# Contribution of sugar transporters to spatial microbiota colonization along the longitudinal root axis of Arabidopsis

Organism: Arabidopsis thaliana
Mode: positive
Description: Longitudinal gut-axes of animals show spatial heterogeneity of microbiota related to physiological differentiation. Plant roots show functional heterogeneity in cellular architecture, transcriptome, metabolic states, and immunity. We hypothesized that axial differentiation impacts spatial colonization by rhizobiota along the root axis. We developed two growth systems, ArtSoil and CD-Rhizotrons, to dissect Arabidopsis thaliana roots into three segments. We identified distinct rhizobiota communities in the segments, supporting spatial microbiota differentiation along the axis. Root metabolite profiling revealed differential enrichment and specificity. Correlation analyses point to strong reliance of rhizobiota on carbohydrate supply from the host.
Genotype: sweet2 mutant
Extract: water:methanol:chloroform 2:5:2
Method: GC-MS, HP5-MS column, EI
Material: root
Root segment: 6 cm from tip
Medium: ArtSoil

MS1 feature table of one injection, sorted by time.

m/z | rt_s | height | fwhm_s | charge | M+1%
143.1 | 589 | 6.0e3 | 2 | - | -
234.1 | 589 | 5.0e3 | 2 | 1 | 24
233.1 | 589 | 4.1e3 | 2 | - | -
219.1 | 590 | 2.1e3 | 2 | - | -
145.1 | 590 | 1.0e4 | 2 | - | -
111.1 | 590 | 4.6e3 | 2 | - | -
146.1 | 590 | 3.1e3 | 3 | - | -
171.0 | 593 | 3.9e3 | 3 | - | -
156.0 | 594 | 2.1e3 | 2 | - | -
103.0 | 594 | 9.5e3 | 2 | - | -
115.0 | 594 | 7.2e3 | 2 | - | -
205.0 | 594 | 5.1e3 | 2 | - | -
248.1 | 594 | 4.1e3 | 1 | 1 | 22
135.0 | 594 | 3.6e3 | 2 | - | -
61.0 | 594 | 2.7e3 | 2 | - | -
189.0 | 594 | 2.1e3 | 2 | - | -
132.0 | 594 | 1.8e4 | 2 | - | -
102.0 | 594 | 1.4e4 | 1 | - | -
204.1 | 594 | 1.3e4 | 1 | - | -
294.1 | 594 | 1.3e4 | 1 | 1 | 22
114.1 | 594 | 1.2e4 | 1 | - | -
191.1 | 594 | 1.1e4 | 1 | 1 | 21
230.1 | 594 | 1.1e4 | 1 | - | -
72.1 | 594 | 1.0e4 | 2 | - | -
86.0 | 594 | 8.0e3 | 1 | - | -
186.0 | 594 | 7.1e3 | 2 | - | -
172.1 | 594 | 6.7e3 | 2 | - | -
159.0 | 594 | 6.4e3 | 1 | - | -
146.1 | 594 | 6.2e3 | 2 | - | -
174.0 | 594 | 5.7e3 | 2 | - | -
160.0 | 594 | 5.6e3 | 1 | - | -
84.0 | 594 | 4.9e3 | 2 | - | -
231.0 | 594 | 4.7e3 | 1 | - | -
216.1 | 594 | 4.5e3 | 1 | - | -
158.1 | 594 | 4.5e3 | 2 | - | -
188.1 | 594 | 3.8e3 | 2 | - | -
163.0 | 594 | 3.7e3 | 2 | 1 | 20
276.1 | 594 | 3.5e3 | 2 | - | -
190.0 | 594 | 2.9e3 | 1 | - | -
176.0 | 594 | 2.8e3 | 2 | - | -
